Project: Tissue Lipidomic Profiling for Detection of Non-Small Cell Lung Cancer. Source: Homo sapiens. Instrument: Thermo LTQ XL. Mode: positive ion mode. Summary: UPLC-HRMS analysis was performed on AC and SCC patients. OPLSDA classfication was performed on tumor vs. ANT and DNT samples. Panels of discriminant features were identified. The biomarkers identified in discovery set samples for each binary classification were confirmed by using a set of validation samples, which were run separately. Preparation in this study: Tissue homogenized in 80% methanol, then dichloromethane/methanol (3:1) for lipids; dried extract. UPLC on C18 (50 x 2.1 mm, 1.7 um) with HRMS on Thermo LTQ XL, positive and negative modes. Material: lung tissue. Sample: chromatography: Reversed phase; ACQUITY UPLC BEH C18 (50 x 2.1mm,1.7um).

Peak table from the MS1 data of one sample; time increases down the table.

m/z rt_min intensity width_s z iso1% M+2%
490.3287 1.42 1.7e6 15 - - -
357.3107 1.42 1.6e6 18 - - -
578.4776 1.42 1.3e6 8 - - -
573.4087 1.42 1.3e6 16 - - -
887.5462 1.42 7.4e5 8 - - -
454.3886 1.44 6.6e6 14 1 31 -
584.4726 1.44 5.7e6 10 1 30 -
638.4023 1.44 4.0e6 10 1 37 -
530.4052 1.44 3.9e6 10 1 31 -
628.4987 1.44 3.8e6 10 1 34 -
808.5687 1.44 3.7e6 10 1 48 -
861.5306 1.44 2.7e6 36 - - -
1021.5483 1.44 2.5e6 21 1 58 -
1012.5862 1.44 2.1e6 19 - - -
652.3812 1.44 1.9e6 10 - - -
631.3559 1.44 1.8e6 10 - - -
1093.5683 1.44 1.6e6 21 - - -
554.1753 1.44 1.3e6 5 - - -
388.3934 1.44 1.3e6 23 - - -
1125.5953 1.44 1.2e6 10 1 89 -
549.4008 1.44 1.1e6 13 - - -
633.4545 1.44 1.0e6 7 - - -
693.4528 1.44 9.3e5 21 - - -
297.2897 1.46 8.3e6 10 1 20 -
513.3305 1.46 4.5e6 11 - - -
540.4467 1.46 4.4e6 15 1 31 -
591.3763 1.46 3.2e6 9 - - -
376.3183 1.46 2.5e6 14 - - -
897.4809 1.46 1.7e6 13 1 49 -
589.4282 1.46 1.4e6 10 - - -
608.4279 1.46 9.2e5 8 - - -
457.2767 1.46 9.1e5 15 - - -
822.5073 1.46 8.7e5 5 - - -
583.4102 1.46 8.5e5 12 - - -
704.4491 1.46 7.6e5 10 - - -
565.3679 1.46 7.2e5 13 - - -
590.3800 1.46 7.1e5 23 - - -
121.1224 1.47 7.8e6 55 - - -
968.5201 1.47 5.0e6 13 1 56 31
460.4144 1.47 2.7e6 10 1 48 -
316.3208 1.47 2.3e6 12 - - -
496.3756 1.47 2.2e6 13 - - -
646.4432 1.47 2.2e6 10 - - -
836.4900 1.47 2.1e6 17 1 53 -
545.4021 1.47 2.0e6 13 - - -
480.4045 1.47 2.0e6 12 - - -
443.3837 1.47 1.7e6 16 - - -
596.3553 1.47 1.7e6 10 - - -
378.3473 1.47 1.0e6 16 - - -
605.4010 1.47 9.7e5 6 - - -
421.2707 1.47 9.5e5 8 - - -
618.4310 1.47 7.7e5 13 - - -
602.3809 1.51 6.7e6 13 1 38 -
452.3119 1.51 6.3e6 12 1 20 -
496.4203 1.51 5.3e6 15 1 31 -
860.5276 1.51 4.6e6 38 - - -
1047.7341 1.51 4.4e6 9 1 58 -
427.3893 1.51 3.5e6 12 - - -
501.3759 1.51 3.1e6 13 - - -
524.3302 1.51 2.1e6 9 - - -
472.3996 1.51 1.8e6 12 - - -
566.3817 1.51 1.6e6 38 - - -
956.5579 1.51 1.6e6 19 - - -
634.4426 1.51 1.5e6 16 - - -
592.3971 1.51 1.4e6 15 - - -
634.4060 1.51 1.2e6 12 - - -
733.4413 1.51 1.2e6 9 - - -
286.3102 1.51 9.1e5 8 - - -
824.5066 1.51 8.5e5 13 - - -
517.3503 1.51 8.0e5 9 - - -
561.5351 1.54 8.2e6 12 1 45 -
550.3863 1.54 8.1e6 12 1 40 -
702.4697 1.54 7.8e6 12 1 41 -
330.3000 1.54 7.3e6 9 - - -
998.6093 1.54 5.0e6 21 - - -
452.3940 1.54 4.4e6 15 1 24 -
608.3916 1.54 4.0e6 27 1 38 -
572.4055 1.54 3.7e6 16 - - -
282.3000 1.54 3.4e6 16 - - -
672.4591 1.54 3.0e6 13 - - -
457.3495 1.54 2.7e6 16 - - -
852.5379 1.54 2.4e6 22 1 44 -
726.4693 1.54 2.1e6 15 1 66 -
546.3526 1.54 2.1e6 12 - - -
632.3916 1.54 2.0e6 13 - - -
534.3900 1.54 2.0e6 37 - - -
648.4228 1.54 1.9e6 15 - - -
820.5343 1.54 1.5e6 37 1 76 -
1038.6019 1.54 1.5e6 21 - - -
649.4263 1.54 1.3e6 29 - - -
290.2684 1.54 1.3e6 29 - - -
178.0861 1.54 1.2e6 7 - - -
778.5212 1.54 1.2e6 11 - - -
429.2967 1.54 8.2e5 29 - - -
254.2337 1.58 5.2e6 77 - - -
844.5323 1.58 4.0e6 31 - - -
198.1851 1.58 3.7e6 18 - - -
717.4436 1.58 3.4e6 10 - - -
212.2007 1.58 3.4e6 15 - - -
226.2162 1.58 3.3e6 15 - - -
1005.6875 1.58 3.0e6 6 1 56 -
870.5492 1.58 2.5e6 31 1 50 -
942.5420 1.58 2.4e6 25 1 79 -
184.1694 1.58 2.3e6 18 - - -
270.2428 1.58 2.2e6 24 - - -
366.2313 1.58 2.2e6 23 - - -
271.2268 1.58 1.6e6 17 - - -
142.1225 1.58 1.5e6 32 - - -
658.4072 1.58 1.4e6 13 - - -
628.3973 1.58 1.4e6 15 1 56 -
156.1381 1.58 1.3e6 20 - - -
770.5325 1.58 1.2e6 9 - - -
994.5738 1.58 1.0e6 17 - - -
114.0664 1.58 9.5e5 8 - - -
128.1070 1.58 7.9e5 13 - - -
680.4492 1.58 7.5e5 9 - - -
914.5480 1.61 4.4e6 15 1 51 -
854.5531 1.61 4.3e6 45 1 53 -
762.5268 1.61 3.3e6 18 1 58 -
822.5480 1.61 2.5e6 22 1 41 -
408.3678 1.61 2.2e6 19 - - -
918.5407 1.61 2.1e6 19 - - -
504.3065 1.61 1.6e6 15 - - -
163.1480 1.61 1.5e6 17 - - -
149.1324 1.61 1.4e6 16 - - -
323.3056 1.61 1.3e6 18 - - -
818.4810 1.61 1.3e6 31 - - -
506.4201 1.61 1.2e6 8 - - -
1156.6354 1.61 7.4e5 23 - - -
963.6398 1.64 6.4e6 11 1 53 -
664.4181 1.64 4.0e6 11 1 30 -
839.5617 1.64 3.5e6 15 - - -
999.6122 1.64 2.8e6 21 1 51 -
802.5213 1.64 2.7e6 16 1 43 -
240.2319 1.64 2.6e6 18 - - -
617.4271 1.64 2.1e6 19 - - -
227.2116 1.64 2.0e6 13 - - -
836.5425 1.64 1.9e6 27 - - -
694.4645 1.64 1.8e6 14 - - -
299.3057 1.64 1.7e6 18 - - -
282.3045 1.64 1.7e6 16 - - -
170.1538 1.64 1.7e6 22 - - -
442.3887 1.64 1.7e6 11 - - -
1024.6234 1.64 1.6e6 22 1 78 -
996.5900 1.64 1.5e6 12 - - -
952.5649 1.64 1.4e6 13 - - -
954.5422 1.64 9.5e5 10 - - -
342.3085 1.64 8.9e5 8 - - -
920.5483 1.64 7.8e5 10 - - -
881.5588 1.64 6.6e5 18 - - -
229.1797 1.64 5.9e5 10 - - -
282.2917 1.66 6.3e6 5 - - -
122.0813 1.66 4.7e6 20 - - -
496.3566 1.66 4.3e6 10 1 37 -
508.3403 1.66 3.7e6 18 1 36 -
872.5641 1.66 3.5e6 51 1 50 -
282.1523 1.66 3.3e6 11 - - -
398.3627 1.66 3.0e6 8 - - -
1014.5620 1.66 3.0e6 12 1 50 25
864.5563 1.66 2.8e6 29 1 48 -
684.4595 1.66 2.6e6 6 - - -
674.4363 1.66 2.4e6 10 - - -
926.5493 1.66 2.0e6 20 1 58 -
845.5362 1.66 1.8e6 35 - - -
135.1167 1.66 1.4e6 8 - - -
413.3232 1.66 1.3e6 16 - - -
118.0653 1.66 1.1e6 17 - - -
984.5897 1.66 1.1e6 10 - - -
647.5032 1.66 1.0e6 18 - - -
294.2428 1.66 9.5e5 25 - - -
743.4594 1.66 8.1e5 8 - - -
616.3968 1.66 7.5e5 7 - - -
940.5662 1.68 2.7e6 19 1 69 -
760.5118 1.68 2.7e6 16 - - -
942.5840 1.68 2.5e6 19 1 69 -
432.3468 1.68 2.5e6 9 - - -
821.4996 1.68 2.3e6 31 1 56 -
928.5655 1.68 2.1e6 18 - - -
175.1480 1.68 1.6e6 17 - - -
826.5211 1.68 1.5e6 42 1 59 -
391.3414 1.68 1.1e6 11 - - -
886.5139 1.68 1.0e6 19 - - -
1012.6227 1.68 9.3e5 5 - - -
908.5111 1.68 9.0e5 31 - - -
342.3365 1.68 7.4e5 9 - - -
900.5335 1.70 6.5e6 20 1 48 21
956.5975 1.70 5.5e6 18 1 54 -
244.1904 1.70 5.1e6 9 - - -
786.5269 1.70 3.8e6 32 1 54 -
580.3606 1.70 2.7e6 19 - - -
888.5587 1.70 2.5e6 65 1 61 -
226.1800 1.70 2.5e6 18 - - -
630.4119 1.70 1.8e6 16 - - -
982.6157 1.70 1.5e6 18 - - -
567.4155 1.70 1.3e6 12 - - -
209.1534 1.70 1.3e6 10 - - -
728.4843 1.70 1.2e6 18 - - -
1000.5548 1.70 1.2e6 33 - - -
745.4767 1.70 1.1e6 11 - - -
326.2069 1.70 1.1e6 31 - - -
